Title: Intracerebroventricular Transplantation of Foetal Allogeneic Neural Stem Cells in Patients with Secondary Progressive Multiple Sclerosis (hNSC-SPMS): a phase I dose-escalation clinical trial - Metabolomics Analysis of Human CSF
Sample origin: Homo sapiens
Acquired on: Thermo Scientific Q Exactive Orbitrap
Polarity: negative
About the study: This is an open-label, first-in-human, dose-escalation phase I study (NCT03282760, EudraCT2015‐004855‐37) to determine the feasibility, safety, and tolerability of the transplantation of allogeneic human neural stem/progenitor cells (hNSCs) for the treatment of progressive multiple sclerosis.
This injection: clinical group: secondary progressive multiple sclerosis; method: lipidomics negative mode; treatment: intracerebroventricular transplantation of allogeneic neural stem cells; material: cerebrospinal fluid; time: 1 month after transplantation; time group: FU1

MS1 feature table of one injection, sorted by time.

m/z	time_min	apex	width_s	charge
305.1977	1.94	2.0e4	12	-
191.1183	1.94	7.7e3	2	-
208.0974	1.95	1.1e4	6	-
195.0770	1.96	1.1e4	12	-
287.9944	1.96	1.1e4	7	-
168.1133	1.96	8.4e3	2	-
307.1917	1.97	6.0e4	5	-
391.0196	1.97	3.7e4	3	-
466.1120	1.97	1.5e4	8	-
198.0765	1.97	1.2e4	10	-
183.1020	1.97	1.2e4	3	-
278.1513	1.97	1.0e4	3	-
247.0313	1.98	6.9e4	4	-
193.0353	1.98	4.4e4	3	-
169.0337	1.98	3.7e4	5	-
309.1745	1.98	3.3e4	6	-
153.0021	1.98	2.6e4	2	-
259.1196	1.98	2.4e4	5	-
151.9873	1.98	2.1e4	8	-
282.9779	1.98	2.0e4	4	-
229.1440	1.98	9.8e3	4	-
247.0439	1.98	9.1e4	4	-
152.9671	1.98	6.2e4	4	-
504.0356	1.98	4.7e4	3	-
207.0874	1.98	4.6e4	4	-
280.9821	1.98	3.8e4	5	-
147.0293	1.98	3.5e4	6	-
133.9848	1.98	3.2e4	4	-
179.0193	1.98	2.2e4	4	-
345.0684	1.98	2.2e4	2	-
169.0159	1.98	1.7e4	5	-
164.8182	2.00	1.1e5	3	-
579.0700	2.00	5.1e4	3	-
154.9463	2.00	5.1e4	4	-
596.1016	2.00	4.3e4	3	-
527.0204	2.00	3.5e4	4	-
222.6834	2.00	2.9e4	4	-
228.9660	2.00	2.9e4	6	-
477.0724	2.00	1.3e4	10	-
344.9991	2.00	1.3e4	7	-
304.9646	2.01	1.1e5	3	-
313.6557	2.01	1.1e5	5	-
509.0102	2.01	1.0e5	3	-
140.0706	2.01	9.3e4	43	-
297.5824	2.01	8.9e4	3	-
312.4984	2.01	8.3e4	4	-
429.0463	2.01	8.1e4	4	-
471.0659	2.01	7.9e4	3	-
244.9974	2.01	7.6e4	3	-
173.0243	2.01	7.5e4	6	-
454.0691	2.01	7.1e4	4	-
296.5111	2.01	6.5e4	4	-
208.9754	2.01	6.1e4	3	-
202.0290	2.01	6.0e4	5	-
223.3752	2.01	5.7e4	8	-
419.0507	2.01	5.6e4	4	-
595.1016	2.01	5.3e4	3	-
232.9244	2.01	5.1e4	3	-
675.0949	2.01	5.0e4	3	-
479.1084	2.01	4.6e4	2	-
397.0664	2.01	4.6e4	4	-
745.1383	2.01	4.5e4	6	-
507.1393	2.01	3.9e4	5	-
312.5050	2.01	3.8e4	4	-
284.2676	2.01	3.6e4	44	-
302.0230	2.01	3.2e4	16	-
473.1092	2.01	3.2e4	4	-
429.0189	2.01	3.0e4	6	-
506.0158	2.01	2.9e4	2	-
488.1085	2.01	2.9e4	4	-
493.1241	2.01	2.7e4	6	-
283.0860	2.01	1.6e4	19	-
214.1890	2.01	1.4e4	19	-
159.9451	2.02	1.0e5	6	-
316.0578	2.02	8.3e4	6	-
179.9044	2.02	7.0e4	6	-
240.0638	2.02	6.2e4	19	-
313.6534	2.02	4.1e4	3	-
137.0264	2.02	3.9e4	7	-
297.5787	2.02	3.8e4	5	-
581.1040	2.02	2.3e4	4	-
158.8579	2.02	2.3e4	7	-
166.9928	2.02	2.2e4	11	-
301.0314	2.02	2.2e4	5	-
490.9998	2.02	2.1e4	4	-
213.1240	2.02	2.1e4	29	-
178.5023	2.02	1.7e4	4	-
249.1243	2.02	1.5e4	30	-
174.9538	2.02	1.3e4	33	-
430.0172	2.03	5.4e4	6	1
367.2125	2.03	3.8e4	6	-
353.2007	2.03	3.1e4	5	-
221.1543	2.03	2.5e4	14	-
393.9628	2.03	2.4e4	7	-
264.9829	2.03	2.3e4	7	-
216.1236	2.03	2.2e4	41	-
288.1818	2.03	1.7e4	34	-
243.0534	2.03	1.3e4	7	-
349.0553	2.04	3.1e4	5	-
281.0159	2.04	2.4e4	8	-
279.1639	2.04	1.9e4	9	-
294.1827	2.05	1.9e4	31	-
239.2015	2.05	1.8e4	3	-
245.1506	2.05	1.7e4	10	-
238.1559	2.06	1.7e4	12	-
233.1545	2.06	7.8e4	7	1
291.2004	2.06	6.6e4	11	1
165.0987	2.06	1.3e4	3	-
195.0143	2.06	1.2e4	4	-
203.1186	2.07	1.2e4	5	-
250.1449	2.07	1.1e4	2	-
180.0771	2.08	1.3e4	7	-
135.0552	2.09	1.7e4	10	-
247.1703	2.09	1.7e4	7	-
241.1192	2.09	1.7e4	9	-
281.1874	2.09	1.5e4	6	-
159.0140	2.09	1.2e4	3	-
524.1355	2.09	1.1e4	4	-
301.1667	2.09	2.0e4	4	-
281.2489	2.09	1.5e4	6	-
177.9673	2.09	1.4e4	5	-
360.0167	2.09	1.2e4	3	-
174.0013	2.09	1.1e4	2	-
361.0811	2.10	1.4e4	4	-
199.1332	2.11	3.1e4	49	-
329.0734	2.11	2.8e4	11	-
165.1022	2.11	2.4e4	15	-
526.2527	2.11	1.5e4	7	-
378.9842	2.11	1.4e4	3	-
303.0210	2.11	1.3e4	4	-
236.1041	2.11	1.1e4	5	-
237.1607	2.11	1.1e4	4	-
390.3121	2.11	1.0e4	4	-
286.1665	2.11	4.5e4	48	-
327.1921	2.11	2.0e4	7	-
211.1335	2.11	1.4e4	7	-
140.0818	2.11	1.2e4	4	-
143.0815	2.11	1.2e4	7	-
259.1194	2.12	3.7e4	4	-
554.3466	2.12	3.5e4	5	-
267.1353	2.12	1.9e4	4	-
192.0771	2.12	1.8e4	42	-
249.1244	2.12	1.3e4	3	-
183.1020	2.12	1.3e4	3	-
473.2831	2.13	3.0e4	3	-
308.1621	2.13	2.1e4	2	-
389.2712	2.13	1.2e4	3	-
327.0942	2.14	3.5e4	6	-
377.9855	2.14	2.6e4	40	-
257.2398	2.14	1.3e4	6	-
333.1383	2.14	3.5e4	13	-
311.0630	2.14	2.2e4	14	-
434.9911	2.14	1.5e4	3	-
281.1512	2.14	1.5e4	5	-
185.0924	2.14	1.4e4	5	-
226.1194	2.14	1.3e4	6	-
600.1101	2.15	3.0e4	3	-
307.1947	2.15	1.5e4	4	-
146.0713	2.15	1.4e4	2	-
133.0395	2.15	1.2e4	5	-
293.1797	2.16	5.7e4	6	-
216.1138	2.16	1.5e4	6	-
333.2283	2.16	1.3e4	4	-
478.2529	2.17	1.8e4	22	-
266.1513	2.17	1.8e4	6	-
280.1668	2.17	1.6e4	7	-
132.0443	2.18	1.8e4	10	-
208.9498	2.18	1.6e4	7	-
331.0526	2.18	1.0e5	4	-
662.0561	2.18	3.8e4	3	-
635.0373	2.18	3.7e4	3	-
525.0411	2.18	2.8e4	4	-
637.0346	2.18	2.7e4	2	-
305.2159	2.18	2.6e4	10	-
464.0594	2.18	2.6e4	2	-
333.0496	2.18	2.6e4	2	-
761.3909	2.18	1.8e4	2	-
168.0189	2.18	1.5e4	5	-
187.0870	2.18	1.2e4	3	-
322.1778	2.18	1.2e4	10	-
530.0494	2.18	1.0e4	2	-
253.2172	2.19	1.0e5	4	-
439.0686	2.19	5.9e4	2	-
407.0856	2.19	4.2e4	7	-
391.0201	2.19	3.0e4	3	-
267.1717	2.19	2.4e4	42	-
196.0973	2.19	1.7e4	8	-
746.1383	2.19	1.7e4	6	-
246.1248	2.20	1.5e4	6	-
148.8178	2.21	1.0e5	4	-
242.1759	2.21	4.6e4	24	-
355.0007	2.22	9.0e4	3	-
266.9628	2.22	6.1e4	3	-
435.0656	2.22	5.6e4	8	-
507.0137	2.22	5.6e4	15	-
171.1018	2.22	5.1e4	55	-
594.1228	2.22	4.4e4	11	-
235.9785	2.22	3.9e4	53	-
504.0351	2.22	3.4e4	6	-
418.9583	2.22	3.3e4	6	-
144.0655	2.22	2.3e4	14	-
217.0389	2.23	1.1e5	95	-
149.1994	2.23	1.1e5	11	-
499.0716	2.23	1.1e5	4	1
355.9989	2.23	1.1e5	4	-
148.8201	2.23	1.0e5	7	-
335.5696	2.23	9.7e4	4	-
261.0417	2.23	9.6e4	4	-
526.0905	2.23	5.9e4	8	-
191.9831	2.23	5.8e4	81	-
211.1447	2.23	5.6e4	9	-
284.9743	2.23	5.5e4	10	-
202.0291	2.23	5.5e4	7	-
212.1288	2.23	5.1e4	13	-
451.0241	2.23	4.3e4	6	-
143.0701	2.23	2.9e4	17	-
299.2592	2.24	6.5e4	18	-
527.0201	2.24	6.0e4	4	-
464.0965	2.24	5.3e4	8	-
508.1217	2.24	4.5e4	5	-
374.1000	2.24	4.4e4	8	-
501.0872	2.24	4.2e4	4	-
215.0092	2.24	2.9e4	8	-
388.2720	2.25	9.7e4	6	-
242.2208	2.25	2.9e4	7	-
595.1011	2.26	1.1e5	6	1
500.0907	2.26	6.6e4	8	-
188.1286	2.26	4.4e4	71	-
473.2182	2.26	3.2e4	3	-
279.2332	2.26	6.8e4	4	-
377.0394	2.26	6.3e4	19	-
204.1139	2.26	3.3e4	9	-
232.9240	2.26	2.9e4	2	-
135.0551	2.26	2.1e4	5	-
140.0706	2.27	1.0e5	3	-
226.1444	2.27	5.5e4	13	-
262.1559	2.27	3.3e4	3	-
161.0711	2.27	3.3e4	3	-
126.9038	2.27	2.2e4	21	-
297.2437	2.28	7.8e4	32	-
465.0931	2.28	3.3e4	6	-
389.2782	2.28	2.9e4	5	-
213.1854	2.29	9.2e4	47	-
179.0557	2.29	4.3e4	10	-
435.0088	2.29	2.7e4	8	-
219.1132	2.29	2.2e4	3	-
391.0199	2.30	8.4e4	4	-
493.0694	2.30	6.2e4	2	-
212.1034	2.30	2.7e4	4	-
307.1950	2.30	2.5e4	2	-
434.3201	2.30	4.6e4	11	-
509.0279	2.30	4.3e4	8	-
375.0965	2.30	3.3e4	5	-
185.1177	2.30	3.2e4	11	-
281.9799	2.31	6.8e4	2	-
195.0145	2.31	6.0e4	6	-
133.9847	2.31	5.4e4	10	-
203.0290	2.31	4.2e4	5	-
152.0706	2.31	3.5e4	8	-
152.9847	2.31	2.9e4	4	-
301.0407	2.31	2.9e4	4	-
248.0315	2.31	2.7e4	3	-
247.0312	2.32	1.1e5	5	-
225.0613	2.32	1.0e5	4	-
193.0351	2.32	9.4e4	5	-
147.0292	2.32	8.7e4	4	-
470.0887	2.32	8.4e4	4	-
280.9819	2.32	7.1e4	7	-
153.0021	2.32	5.9e4	4	-
504.0359	2.32	5.7e4	4	-
249.0285	2.32	3.9e4	4	-
239.1402	2.32	2.7e4	5	-
138.0550	2.32	2.6e4	4	-
228.1238	2.32	2.5e4	7	-
136.9720	2.32	2.3e4	3	-
132.9768	2.32	2.1e4	4	-
152.9671	2.33	1.1e5	7	-
169.0336	2.33	8.7e4	5	-
207.0872	2.33	7.9e4	4	-
179.0193	2.33	7.0e4	5	-
282.9776	2.33	4.6e4	6	-
151.9873	2.33	3.7e4	11	-
174.1128	2.33	2.3e4	4	-
158.0812	2.33	2.0e4	7	-
454.0691	2.34	7.1e4	7	-
488.1085	2.34	5.1e4	6	-
565.0180	2.34	4.5e4	8	-
225.1241	2.34	4.3e4	8	-
1357.2515	2.34	4.3e4	4	-
453.0725	2.35	1.1e5	10	-
437.0251	2.35	1.1e5	4	1
490.9990	2.35	9.8e4	3	-
418.9589	2.35	9.3e4	3	-
471.0665	2.35	9.1e4	6	-
244.9974	2.35	9.0e4	5	-
582.0499	2.35	8.4e4	7	-
388.2840	2.35	8.1e4	4	-
507.1393	2.35	7.4e4	8	-
505.0177	2.35	6.8e4	7	-
274.9717	2.35	6.4e4	6	-
287.0447	2.35	6.2e4	7	-
506.0157	2.35	6.1e4	6	-
306.9613	2.35	6.1e4	4	-
473.1092	2.35	6.0e4	4	-
154.9462	2.35	5.7e4	9	-
211.0459	2.35	5.6e4	11	-
508.0309	2.35	5.4e4	9	-
493.1244	2.35	5.3e4	13	-
479.1087	2.35	4.7e4	9	-
388.8601	2.35	4.5e4	5	-
345.0328	2.35	4.3e4	9	-
465.0925	2.35	4.2e4	3	-
473.0627	2.35	4.1e4	4	-
431.0871	2.35	3.5e4	5	-
487.0443	2.35	3.5e4	5	-
255.1347	2.35	3.3e4	9	-
177.1023	2.35	3.1e4	3	-
143.1067	2.35	3.0e4	16	-
225.1601	2.35	2.6e4	6	-
458.0974	2.35	2.6e4	6	-
576.0709	2.36	1.0e5	3	-
429.0467	2.36	9.4e4	8	-
208.9757	2.36	9.4e4	11	-
359.0475	2.36	8.1e4	7	-
457.0645	2.36	6.7e4	8	-
305.9640	2.36	6.5e4	3	-
623.1255	2.36	6.0e4	5	-
731.0670	2.36	5.6e4	3	-
472.0664	2.36	5.3e4	9	-
202.9870	2.36	5.2e4	12	-
397.2451	2.36	4.9e4	3	-
436.2056	2.36	4.8e4	29	-
525.0790	2.36	4.7e4	4	-
583.1020	2.36	4.4e4	4	-
611.1332	2.36	3.7e4	5	-
659.0269	2.36	3.6e4	3	-
656.0686	2.36	3.6e4	5	-
463.3278	2.36	3.3e4	4	-
265.1481	2.36	2.5e4	7	-
604.0870	2.38	6.6e4	3	-
655.0685	2.38	5.2e4	7	-
376.0245	2.38	4.7e4	12	-
453.0924	2.38	4.7e4	9	-
199.1332	2.38	3.4e4	9	-
167.0897	2.38	3.0e4	52	-
154.0864	2.39	1.1e5	133	-
432.3051	2.39	5.5e4	12	-
168.1020	2.39	4.4e4	16	-
141.0658	2.39	3.2e4	26	-
241.1558	2.39	2.2e4	3	-
262.1559	2.40	3.3e4	4	-
197.0928	2.40	3.1e4	5	-
389.8751	2.40	8.3e4	3	-
333.1383	2.40	5.7e4	11	-
283.9948	2.40	4.6e4	8	-
598.0816	2.41	5.4e4	7	-
685.1162	2.41	5.2e4	5	-
397.0661	2.42	9.2e4	4	-
159.9451	2.42	8.1e4	5	-
507.0488	2.42	3.5e4	15	-
388.0616	2.44	1.1e5	14	-
430.0173	2.44	9.3e4	5	-
228.1601	2.44	7.8e4	40	-
358.9933	2.44	7.8e4	8	-
179.9044	2.44	6.3e4	8	-
430.6861	2.44	6.0e4	7	-
238.9568	2.44	6.0e4	4	-
511.0072	2.45	1.1e5	20	-
683.0932	2.45	9.8e4	4	-
170.1177	2.45	9.8e4	35	-
242.0385	2.45	9.2e4	6	-
148.0758	2.45	7.8e4	70	-
157.0972	2.45	7.7e4	25	-
198.1129	2.45	4.2e4	8	-
604.0570	2.45	4.2e4	7	-
455.0487	2.45	4.1e4	9	-
463.0954	2.46	1.0e5	8	-
236.9770	2.47	5.1e4	91	-
180.1019	2.47	4.5e4	6	-
138.0549	2.47	2.4e4	9	-
126.9037	2.47	2.3e4	4	-
391.0193	2.48	7.8e4	4	-
599.1313	2.48	6.4e4	7	-
554.3465	2.48	5.9e4	10	-
435.0081	2.48	4.0e4	4	-
171.1018	2.48	3.9e4	3	-
204.0259	2.48	3.9e4	4	-
191.0823	2.48	2.8e4	7	-
269.1511	2.49	6.9e4	14	-
259.1188	2.49	6.5e4	4	-
600.1095	2.49	5.4e4	4	-
171.1131	2.49	5.4e4	8	-
464.0970	2.49	4.9e4	5	-
465.0934	2.49	4.3e4	3	-
573.0903	2.49	4.2e4	5	-
204.1142	2.49	3.7e4	4	-
261.0417	2.50	9.0e4	13	-
434.0119	2.50	6.9e4	9	-
507.0484	2.50	6.2e4	3	-
664.0541	2.50	5.9e4	7	-
